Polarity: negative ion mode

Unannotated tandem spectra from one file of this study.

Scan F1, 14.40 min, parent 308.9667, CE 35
172.9913 : 915; 173.9948 : 35; 174.9559 : 30; 178.9488 : 31; 212.9838 : 279; 214.9794 : 1000; 215.9826 : 44; 228.9355 : 33; 240.9280 : 69; 240.9785 : 119

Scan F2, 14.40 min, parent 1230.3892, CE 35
1038.3781 : 94; 1039.3820 : 20; 1056.3894 : 1000; 1057.3920 : 363

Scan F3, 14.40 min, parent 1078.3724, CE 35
717.2488 : 52; 735.2603 : 24; 815.2537 : 28; 832.2751 : 115; 849.3004 : 51; 929.2911 : 201; 930.2932 : 71; 973.3265 : 40; 1030.3519 : 22; 1042.3492 : 96; 1043.3400 : 91; 1048.3594 : 24; 1060.3610 : 1000; 1061.3624 : 354

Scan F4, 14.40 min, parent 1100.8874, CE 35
1073.5466 : 364; 1073.8810 : 507; 1074.2152 : 421; 1079.2061 : 402; 1079.5435 : 469; 1079.8798 : 493; 1083.2057 : 397; 1083.5394 : 468; 1084.8763 : 618; 1085.2104 : 1000; 1085.5446 : 845; 1088.8767 : 687; 1089.2100 : 993; 1089.5430 : 648

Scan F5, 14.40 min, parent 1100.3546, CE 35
566.2251 : 41; 610.1878 : 64; 739.2316 : 48; 757.2415 : 34; 854.2572 : 200; 855.2595 : 76; 951.2727 : 293; 952.2780 : 114; 1052.3315 : 51; 1064.3335 : 50; 1065.3235 : 49; 1070.3409 : 57; 1082.3431 : 1000; 1083.3445 : 348

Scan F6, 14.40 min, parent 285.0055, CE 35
172.9912 : 1000; 173.9949 : 42; 239.9029 : 36

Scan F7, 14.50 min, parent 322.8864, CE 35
126.9049 : 135; 172.9912 : 1000; 173.9947 : 47; 174.9560 : 29; 232.8915 : 41; 232.9075 : 38; 254.9164 : 40; 254.9574 : 51; 276.8812 : 120; 278.8963 : 75; 302.9350 : 32; 320.9451 : 48

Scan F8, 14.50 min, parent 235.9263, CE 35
88.0402 : 203; 101.9407 : 393; 145.9305 : 1000; 147.0448 : 109; 164.0714 : 44; 192.1026 : 35

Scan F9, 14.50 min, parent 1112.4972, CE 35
904.3934 : 469; 904.8947 : 424; 971.4808 : 260; 1045.9764 : 864; 1046.4762 : 938; 1046.9763 : 460; 1054.9821 : 598; 1055.4823 : 582; 1055.9829 : 284; 1088.4832 : 260; 1088.9843 : 306; 1094.4829 : 745; 1094.9821 : 1000; 1095.4816 : 605

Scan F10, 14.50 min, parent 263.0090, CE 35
126.9050 : 32; 166.8975 : 65; 168.8925 : 24; 172.9768 : 395; 190.9873 : 244; 195.0637 : 24; 214.9873 : 80; 217.0029 : 450; 218.8687 : 33; 218.9193 : 32; 232.9977 : 92; 235.0134 : 1000; 236.0163 : 43; 246.0770 : 27

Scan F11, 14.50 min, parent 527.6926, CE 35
453.1515 : 60; 453.6532 : 37; 475.1708 : 42; 475.6716 : 31; 484.1751 : 37; 503.6802 : 33; 504.1838 : 25; 509.6811 : 160; 510.1812 : 96; 510.6796 : 36; 518.6860 : 1000; 519.1870 : 496; 519.6871 : 156

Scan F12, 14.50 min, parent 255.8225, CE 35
193.9671 : 62; 210.9493 : 22; 211.8430 : 23; 219.8453 : 1000; 220.8449 : 50; 228.9487 : 33

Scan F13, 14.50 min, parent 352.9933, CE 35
172.9916 : 280; 218.8685 : 40; 222.9926 : 439; 223.9955 : 39; 258.9398 : 43; 262.8582 : 259; 271.0292 : 40; 272.0322 : 67; 280.8694 : 47; 284.9321 : 178; 284.9540 : 126; 285.0051 : 1000; 286.0082 : 59; 324.9376 : 45

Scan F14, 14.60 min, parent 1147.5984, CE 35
1028.5555 : 122; 1029.0562 : 160; 1029.5565 : 103; 1037.5630 : 78; 1077.5560 : 124; 1078.0571 : 156; 1078.5577 : 97; 1120.5800 : 90; 1121.0798 : 128; 1121.5787 : 107; 1129.5852 : 908; 1130.0853 : 1000; 1130.5859 : 536; 1131.0854 : 119

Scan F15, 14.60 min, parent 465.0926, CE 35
224.0720 : 69; 267.0778 : 677; 268.0812 : 85; 285.0053 : 43; 289.0596 : 1000; 290.0630 : 120; 291.0487 : 74; 307.0704 : 63; 377.0753 : 50; 396.9448 : 47; 400.1038 : 115; 405.0699 : 73; 422.0857 : 154; 447.0804 : 76

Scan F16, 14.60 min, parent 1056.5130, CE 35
502.2305 : 116; 546.2559 : 91; 847.4037 : 38; 873.4208 : 74; 942.4663 : 48; 994.4733 : 250; 995.4617 : 172; 1012.4837 : 1000; 1013.4860 : 251; 1021.4752 : 45; 1022.4597 : 109; 1038.4996 : 409; 1039.4858 : 461; 1040.4863 : 77

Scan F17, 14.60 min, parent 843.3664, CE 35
788.3728 : 533; 788.8753 : 375; 789.3741 : 153; 804.3600 : 314; 804.8591 : 217; 805.3602 : 112; 810.3861 : 704; 810.8870 : 490; 811.3885 : 173; 821.3533 : 1000; 821.8547 : 769; 822.3564 : 277; 826.3726 : 292; 826.8745 : 181

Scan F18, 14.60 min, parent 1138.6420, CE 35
667.4253 : 62; 697.4360 : 70; 739.3924 : 100; 769.4019 : 34; 1091.6044 : 51; 1092.6078 : 20; 1096.6182 : 43; 1097.6202 : 21; 1108.6293 : 1000; 1109.6327 : 399; 1120.6311 : 237; 1121.6273 : 137

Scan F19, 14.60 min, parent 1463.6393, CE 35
983.4570 : 65; 1271.5148 : 71; 1272.5111 : 58; 1289.5275 : 87; 1290.5323 : 48; 1348.6086 : 70; 1409.6052 : 210; 1410.6008 : 287; 1411.5920 : 138; 1427.6162 : 754; 1428.6117 : 626; 1429.5994 : 148; 1445.6281 : 1000; 1446.6300 : 420

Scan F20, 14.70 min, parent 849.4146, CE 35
454.2056 : 78; 798.3676 : 108; 799.3705 : 37; 810.3667 : 22; 834.4076 : 1000; 834.9081 : 782; 835.4085 : 287

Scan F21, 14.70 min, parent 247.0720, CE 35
98.9617 : 72; 116.9722 : 53; 185.0710 : 31; 187.0504 : 252; 189.1129 : 404; 190.1162 : 34; 200.8805 : 34; 229.0610 : 1000; 230.0642 : 61

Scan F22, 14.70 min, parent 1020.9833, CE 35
485.2370 : 52; 523.2890 : 55; 553.2993 : 128; 889.9416 : 57; 929.9363 : 80; 930.4376 : 78; 939.4434 : 49; 993.9636 : 64; 994.4664 : 98; 996.9702 : 53; 997.4720 : 52; 1002.9698 : 1000; 1003.4714 : 896; 1003.9719 : 383

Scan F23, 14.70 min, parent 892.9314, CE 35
454.2061 : 87; 798.3680 : 131; 799.3708 : 40; 810.3674 : 26; 828.3798 : 26; 860.4656 : 28; 862.9182 : 57; 863.4193 : 52; 868.9186 : 88; 869.4194 : 79; 874.9194 : 21; 877.9239 : 1000; 878.4244 : 760; 878.9248 : 183

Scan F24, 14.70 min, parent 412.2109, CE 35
168.0432 : 162; 182.0588 : 719; 183.0621 : 24; 291.1002 : 34; 323.1262 : 1000; 324.1295 : 121; 341.1366 : 283; 344.9279 : 37; 345.0865 : 64; 353.1366 : 279; 354.1400 : 29; 367.0683 : 41; 380.1838 : 224; 381.1877 : 32

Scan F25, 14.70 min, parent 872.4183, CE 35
849.4128 : 1000; 849.9141 : 803; 850.4155 : 267; 856.3894 : 45; 856.8909 : 74; 857.3910 : 39

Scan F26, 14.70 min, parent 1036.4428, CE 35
414.1626 : 138; 995.4344 : 646; 995.9366 : 797; 996.4367 : 373; 1004.4398 : 961; 1004.9423 : 1000; 1005.4416 : 473; 1012.4298 : 226; 1012.9304 : 290; 1013.4280 : 189; 1018.4294 : 359; 1018.9286 : 311; 1019.4289 : 178; 1021.4340 : 168

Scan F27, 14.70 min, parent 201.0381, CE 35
89.0245 : 1000; 121.0294 : 26; 156.9593 : 21; 172.8858 : 39

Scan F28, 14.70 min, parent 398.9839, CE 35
218.9826 : 40; 263.0087 : 249; 268.8859 : 36; 286.9697 : 88; 326.8872 : 35; 330.8392 : 87; 330.8994 : 60; 330.9958 : 1000; 331.9146 : 21; 331.9997 : 59; 352.9775 : 26

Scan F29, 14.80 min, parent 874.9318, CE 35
665.3631 : 102; 725.8477 : 162; 726.3493 : 125; 731.8464 : 83; 740.8530 : 681; 741.3543 : 439; 741.8546 : 122; 850.9191 : 151; 851.4201 : 119; 856.9189 : 112; 859.9243 : 1000; 860.4256 : 772; 860.9266 : 261; 865.9236 : 133

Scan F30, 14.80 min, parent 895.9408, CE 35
716.3724 : 189; 807.4066 : 1000; 807.9079 : 881; 808.4091 : 340; 813.4067 : 180; 822.4118 : 348; 822.9133 : 265; 871.9279 : 245; 872.4282 : 253; 878.4254 : 177; 880.9331 : 764; 881.4343 : 678; 881.9361 : 306; 886.9334 : 246
